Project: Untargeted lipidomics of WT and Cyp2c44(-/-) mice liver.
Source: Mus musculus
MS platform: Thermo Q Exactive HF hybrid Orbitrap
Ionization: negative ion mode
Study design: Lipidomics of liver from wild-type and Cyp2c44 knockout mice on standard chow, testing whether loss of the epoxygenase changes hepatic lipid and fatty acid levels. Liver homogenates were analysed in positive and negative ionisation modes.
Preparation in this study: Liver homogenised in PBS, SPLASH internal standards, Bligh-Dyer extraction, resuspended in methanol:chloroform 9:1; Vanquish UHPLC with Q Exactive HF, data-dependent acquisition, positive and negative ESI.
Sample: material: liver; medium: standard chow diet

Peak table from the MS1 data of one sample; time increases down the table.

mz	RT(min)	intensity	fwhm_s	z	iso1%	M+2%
247.1705	0.42	2.0e5	19	-	-	-
267.0876	0.42	2.0e5	18	-	-	-
215.0564	0.42	1.8e5	20	-	-	-
253.1813	0.42	1.8e5	20	-	-	-
229.1450	0.42	1.8e5	19	-	-	-
323.1506	0.42	1.7e5	20	-	-	-
325.1663	0.42	1.6e5	20	-	-	-
245.1395	0.42	1.6e5	20	-	-	-
307.1921	0.42	1.6e5	19	-	-	-
271.1705	0.42	1.6e5	18	-	-	-
347.1354	0.42	1.5e5	20	-	-	-
214.1087	0.42	1.4e5	18	-	-	-
367.1765	0.42	1.4e5	19	-	-	-
275.1504	0.42	1.4e5	21	-	-	-
359.1355	0.42	1.4e5	20	-	-	-
227.0564	0.42	1.4e5	18	-	-	-
302.2099	0.42	1.3e5	19	-	-	-
265.1809	0.42	1.3e5	19	-	-	-
242.2209	0.42	1.3e5	19	-	-	-
287.1653	0.42	1.2e5	19	-	-	-
477.3226	0.42	1.2e5	19	-	-	-
252.1245	0.42	1.2e5	17	-	-	-
281.2133	0.42	1.2e5	19	-	-	-
383.1719	0.42	1.1e5	19	-	-	-
313.2029	0.42	1.1e5	20	-	-	-
210.0596	0.44	7.5e5	19	-	-	-
207.1392	0.44	7.1e5	20	1	13	-
265.1446	0.44	5.8e5	18	1	14	-
249.1498	0.44	5.6e5	20	-	-	-
225.0771	0.44	3.7e5	20	-	-	-
225.1498	0.44	3.5e5	20	-	-	-
267.1967	0.44	3.2e5	20	-	-	-
267.1603	0.44	3.2e5	20	-	-	-
217.1235	0.44	2.5e5	19	-	-	-
228.1007	0.44	2.3e5	19	-	-	-
204.1157	0.44	2.1e5	19	-	-	-
241.0721	0.44	1.9e5	19	-	-	-
311.9753	0.44	1.5e5	20	-	-	-
272.2001	0.44	1.5e5	20	-	-	-
297.2077	0.44	1.4e5	19	-	-	-
323.1871	0.44	1.4e5	19	-	-	-
291.1242	0.44	1.4e5	19	-	-	-
214.0713	0.44	1.3e5	19	-	-	-
474.2860	0.44	1.2e5	19	-	-	-
247.0977	0.44	1.1e5	19	-	-	-
236.1428	0.44	1.1e5	19	-	-	-
255.0878	0.46	3.9e5	19	-	-	-
295.1193	0.46	3.1e5	19	-	-	-
231.0875	0.46	2.5e5	19	-	-	-
417.3381	0.46	1.8e5	19	-	-	-
261.1132	0.46	1.8e5	19	-	-	-
431.3169	0.46	1.6e5	18	-	-	-
223.0614	0.46	1.6e5	18	-	-	-
353.1611	0.46	1.4e5	19	-	-	-
289.1812	0.46	1.3e5	19	-	-	-
361.2239	0.46	1.3e5	21	-	-	-
301.1817	0.46	1.3e5	19	-	-	-
283.0827	0.46	1.2e5	18	-	-	-
255.3055	0.46	1.1e5	9	-	-	-
203.0928	0.48	1.3e6	18	1	11	-
243.1238	0.48	6.7e5	20	1	13	26
209.0822	0.48	6.0e5	20	-	-	-
221.0821	0.48	5.8e5	20	-	-	-
277.1450	0.48	4.1e5	21	-	-	-
285.1346	0.48	4.1e5	20	-	-	-
229.1083	0.48	4.1e5	20	-	-	-
329.1611	0.48	3.6e5	20	-	-	-
279.1244	0.48	3.6e5	20	-	-	-
315.1457	0.48	3.5e5	20	-	-	-
215.1289	0.48	3.1e5	20	-	-	-
273.0982	0.48	2.7e5	19	-	-	-
327.1455	0.48	2.6e5	20	-	-	-
329.1247	0.48	2.5e5	20	-	-	-
295.1557	0.48	2.2e5	20	-	-	-
275.1290	0.48	2.2e5	19	-	-	-
309.1351	0.48	2.0e5	19	-	-	-
285.0982	0.48	1.9e5	19	-	-	-
273.1712	0.48	1.9e5	18	-	-	-
229.0718	0.48	1.9e5	19	-	-	-
271.0825	0.48	1.7e5	19	-	-	-
319.1556	0.48	1.5e5	19	-	-	-
303.1606	0.48	1.5e5	19	-	-	-
240.1324	0.48	1.4e5	19	-	-	-
297.0986	0.48	1.4e5	19	-	-	-
249.0979	0.48	1.3e5	17	-	-	-
293.1037	0.48	1.2e5	18	-	-	-
241.1084	0.50	8.5e5	20	-	-	-
257.1031	0.50	5.8e5	20	1	12	-
297.1349	0.50	5.0e5	19	1	15	-
247.1341	0.50	5.0e5	20	-	-	-
299.1506	0.50	4.5e5	20	-	-	-
283.1553	0.50	3.8e5	20	-	-	-
237.0770	0.50	2.8e5	22	-	-	-
265.1083	0.50	2.7e5	19	-	-	-
257.1758	0.50	2.5e5	19	-	-	-
275.1141	0.50	2.2e5	20	-	-	-
271.1553	0.50	2.1e5	20	-	-	-
281.1035	0.50	2.0e5	21	-	-	-
373.1873	0.50	1.9e5	23	-	-	-
357.1562	0.50	1.6e5	23	-	-	-
